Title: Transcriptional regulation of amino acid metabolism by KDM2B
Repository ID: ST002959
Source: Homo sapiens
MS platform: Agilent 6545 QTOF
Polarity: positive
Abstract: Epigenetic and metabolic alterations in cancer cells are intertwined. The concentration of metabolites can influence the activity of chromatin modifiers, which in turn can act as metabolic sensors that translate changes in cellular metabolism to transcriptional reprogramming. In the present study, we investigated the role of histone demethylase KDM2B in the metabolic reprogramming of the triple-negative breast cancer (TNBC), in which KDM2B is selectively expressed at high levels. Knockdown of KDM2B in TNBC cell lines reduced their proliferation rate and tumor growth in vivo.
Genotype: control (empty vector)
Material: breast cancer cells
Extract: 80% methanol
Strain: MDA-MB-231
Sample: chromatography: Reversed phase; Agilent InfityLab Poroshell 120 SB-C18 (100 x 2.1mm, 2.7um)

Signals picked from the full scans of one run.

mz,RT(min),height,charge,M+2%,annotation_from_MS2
174.1359,0.98,2.1e6,-,-,
300.6446,0.99,5.4e6,1,-,
85.0891,0.99,3.5e6,-,-,
145.6073,0.99,2.2e6,-,-,
102.1154,1.00,9.3e6,-,-,
93.6023,1.00,4.8e6,-,-,
214.1394,1.00,1.8e6,1,14,
116.9861,1.03,1.2e7,1,-,
102.9705,1.03,1.1e7,-,-,
165.0243,1.03,8.9e6,1,17,
232.9989,1.03,8.4e6,1,28,
218.9833,1.03,6.1e6,1,-,
179.0396,1.03,3.9e6,1,-,
247.0145,1.03,3.4e6,1,-,
131.0189,1.03,2.8e6,-,-,
216.9500,1.03,1.7e6,1,-,
119.0191,1.04,1.1e8,1,15,
133.0346,1.04,7.2e7,1,-,
105.0035,1.04,4.9e7,1,15,
101.0088,1.04,2.6e7,1,-,
137.0293,1.04,2.1e7,1,15,
86.9933,1.04,1.6e7,-,-,
147.0136,1.04,1.5e7,1,34,
151.0449,1.04,1.2e7,1,13,
123.0138,1.04,1.2e7,1,15,
142.0347,1.04,6.6e6,1,14,
84.9602,1.04,5.9e6,-,-,
128.0192,1.04,5.8e6,1,-,
162.9911,1.04,2.9e6,-,-,
88.9907,1.04,1.9e6,-,-,
110.0088,1.04,1.7e6,-,-,
268.9597,1.05,1.7e6,-,-,
318.9364,1.06,2.8e6,1,26,
154.9799,1.06,2.2e6,-,-,
386.9239,1.06,2.2e6,1,27,
168.9955,1.06,2.2e6,-,-,
454.9113,1.06,2.0e6,1,-,
272.9439,1.07,1.2e7,1,14,
204.9564,1.07,1.2e7,-,-,
220.9344,1.07,2.2e6,-,-,
288.9214,1.07,1.8e6,-,-,
206.9540,1.07,1.8e6,-,-,
203.2227,1.08,9.5e7,1,1,Spermine; C10H26N4 [M+H]+
340.9310,1.08,9.1e6,1,11,
408.9191,1.08,8.4e6,1,15,
476.9057,1.08,6.2e6,1,-,
544.8943,1.08,4.8e6,1,-,
680.8696,1.08,3.8e6,1,-,
748.8555,1.08,2.9e6,-,-,
816.8424,1.08,2.3e6,1,-,
424.8939,1.08,2.0e6,-,-,
492.8824,1.08,1.7e6,-,-,
226.9512,1.09,1.3e8,1,1,
90.9771,1.09,6.6e7,1,1,
158.9639,1.09,4.3e7,1,-,
362.9260,1.09,3.5e7,1,2,
294.9384,1.09,3.2e7,1,1,
430.9128,1.09,3.0e7,1,3,
498.9005,1.09,2.1e7,1,-,
566.8885,1.09,1.9e7,1,-,
242.9247,1.09,1.7e7,1,-,
634.8767,1.09,1.5e7,1,-,
702.8637,1.09,1.3e7,1,-,
770.8512,1.09,8.4e6,1,-,
378.8991,1.09,6.6e6,-,-,
310.9119,1.09,5.9e6,-,-,
446.8870,1.09,5.4e6,-,-,
838.8355,1.09,5.1e6,-,-,
514.8742,1.09,3.8e6,-,-,
600.8829,1.09,3.6e6,-,-,
582.8618,1.09,3.3e6,-,-,
668.8686,1.09,3.1e6,-,-,
174.9379,1.09,2.8e6,-,-,
650.8490,1.09,2.8e6,-,-,
718.8370,1.09,2.6e6,-,-,
906.8239,1.09,2.5e6,-,-,
532.8938,1.09,2.5e6,-,-,
710.8496,1.09,1.7e6,-,-,
786.8248,1.09,1.7e6,-,-,
146.1651,1.11,2.7e8,1,-,C7H20N3+
129.1387,1.11,2.0e7,1,-,C7H17N2+
300.9041,1.11,2.0e7,-,-,
308.2179,1.11,1.3e7,1,-,C13H30N3O5+
112.1123,1.11,7.4e6,-,-,C7H14N+
365.2752,1.11,2.6e6,-,-,
708.8301,1.11,2.3e6,-,-,
168.1467,1.11,2.1e6,-,-,
164.9298,1.12,7.4e7,-,-,
142.9481,1.12,7.3e7,-,-,
262.9067,1.12,1.2e7,-,-,
278.9227,1.12,1.1e7,-,-,
290.8758,1.12,1.0e7,-,-,
180.9035,1.12,9.5e6,-,-,
330.8934,1.12,5.1e6,-,-,
120.9661,1.12,4.4e6,-,-,
292.8727,1.12,3.4e6,-,-,
89.1077,1.12,3.3e6,-,-,
248.8912,1.12,2.9e6,-,-,
251.1597,1.12,2.1e6,-,-,
222.8883,1.13,1.5e7,-,-,
